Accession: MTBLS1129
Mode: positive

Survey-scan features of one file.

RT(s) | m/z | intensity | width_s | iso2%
471 | 91.505 | 1.5e4 | 30 | -
471 | 496.417 | 6.9e3 | 3 | -
471 | 501.375 | 5.9e3 | 3 | -
471 | 816.592 | 2.9e3 | 4 | -
471 | 909.533 | 2.3e3 | 6 | -
471 | 271.158 | 2.2e3 | 5 | -
471 | 165.990 | 1.1e4 | 66 | -
471 | 484.471 | 8.3e3 | 3 | -
471 | 427.305 | 5.3e3 | 71 | -
471 | 578.417 | 4.4e3 | 8 | -
471 | 351.227 | 2.9e3 | 3 | -
471 | 460.271 | 2.9e3 | 15 | -
471 | 345.209 | 2.4e3 | 3 | -
471 | 414.270 | 2.4e3 | 6 | -
471 | 363.184 | 1.0e4 | 3 | 38
472 | 768.578 | 6.7e3 | 4 | -
472 | 435.368 | 3.0e3 | 3 | -
472 | 723.494 | 2.6e3 | 8 | -
472 | 457.351 | 8.0e3 | 3 | -
472 | 185.115 | 5.9e3 | 128 | -
472 | 69.994 | 3.6e3 | 85 | -
472 | 893.555 | 3.6e3 | 12 | -
472 | 218.151 | 3.3e3 | 22 | -
472 | 452.395 | 3.2e3 | 3 | -
472 | 371.099 | 1.1e4 | 2 | -
472 | 355.069 | 9.1e3 | 2 | -
472 | 100.510 | 5.3e3 | 31 | -
472 | 91.008 | 3.2e3 | 60 | -
472 | 248.059 | 3.2e3 | 2 | -
472 | 797.512 | 2.2e3 | 14 | -
473 | 489.361 | 7.5e3 | 79 | -
473 | 142.988 | 6.2e3 | 28 | -
473 | 575.104 | 4.1e3 | 2 | 41
473 | 391.341 | 3.5e3 | 3 | -
473 | 387.303 | 2.5e3 | 3 | -
473 | 140.997 | 1.3e4 | 73 | -
473 | 813.682 | 4.4e3 | 40 | -
473 | 229.139 | 6.3e3 | 3 | -
473 | 865.522 | 4.6e3 | 29 | -
473 | 369.296 | 4.6e3 | 3 | -
473 | 768.567 | 6.7e3 | 18 | -
473 | 666.479 | 5.7e3 | 24 | -
473 | 167.986 | 4.1e3 | 29 | -
474 | 867.541 | 9.9e3 | 33 | -
474 | 166.109 | 4.4e3 | 2 | -
474 | 560.412 | 3.2e3 | 43 | -
474 | 184.985 | 1.5e4 | 32 | -
474 | 99.513 | 1.4e4 | 29 | -
474 | 229.142 | 6.7e3 | 11 | -
474 | 100.957 | 6.6e3 | 24 | -
474 | 189.113 | 3.3e3 | 78 | -
474 | 729.583 | 2.2e3 | 35 | -
474 | 264.268 | 2.1e3 | 7 | -
474 | 143.959 | 9.2e3 | 30 | -
474 | 261.130 | 6.4e3 | 60 | -
474 | 280.098 | 3.6e3 | 7 | -
474 | 384.308 | 3.0e3 | 21 | -
475 | 741.531 | 7.7e3 | 34 | -
475 | 868.544 | 4.7e3 | 32 | -
475 | 145.954 | 4.0e3 | 26 | -
475 | 825.478 | 3.8e3 | 34 | 31
475 | 728.558 | 2.9e3 | 2 | -
475 | 848.548 | 2.8e3 | 5 | -
475 | 399.304 | 2.3e3 | 2 | -
476 | 230.141 | 2.6e3 | 3 | -
476 | 164.119 | 2.3e3 | 12 | -
476 | 400.304 | 4.1e3 | 63 | -
476 | 452.518 | 2.1e3 | 3 | -
477 | 92.503 | 2.4e3 | 26 | -
477 | 516.389 | 4.4e3 | 22 | -
477 | 229.139 | 6.9e3 | 2 | -
477 | 428.336 | 6.9e3 | 22 | -
477 | 186.981 | 6.0e3 | 32 | -
477 | 796.515 | 5.5e3 | 36 | -
477 | 793.546 | 2.3e3 | 11 | -
478 | 798.538 | 8.2e3 | 36 | -
478 | 472.363 | 6.0e3 | 22 | -
478 | 865.530 | 4.3e3 | 3 | -
478 | 118.122 | 8.6e3 | 3 | -
478 | 329.270 | 6.7e3 | 16 | -
478 | 163.098 | 3.5e3 | 157 | -
478 | 280.095 | 3.4e3 | 2 | -
478 | 284.910 | 3.2e3 | 15 | -
478 | 190.107 | 2.6e3 | 58 | -
478 | 604.439 | 2.5e3 | 21 | -
479 | 824.554 | 3.1e3 | 21 | -
479 | 220.023 | 3.0e3 | 8 | -
479 | 578.367 | 3.8e3 | 2 | -
479 | 104.107 | 2.6e3 | 23 | -
479 | 667.562 | 4.3e3 | 4 | -
479 | 866.524 | 2.2e3 | 8 | -
480 | 667.555 | 4.5e3 | 4 | -
480 | 329.772 | 2.9e3 | 17 | -
480 | 166.106 | 5.2e3 | 8 | -
480 | 863.507 | 3.0e3 | 28 | -
480 | 241.884 | 8.0e3 | 3 | -
480 | 310.313 | 7.0e3 | 1 | -
480 | 389.199 | 5.8e3 | 3 | -
480 | 382.318 | 3.0e3 | 7 | -
481 | 746.593 | 5.3e3 | 34 | -
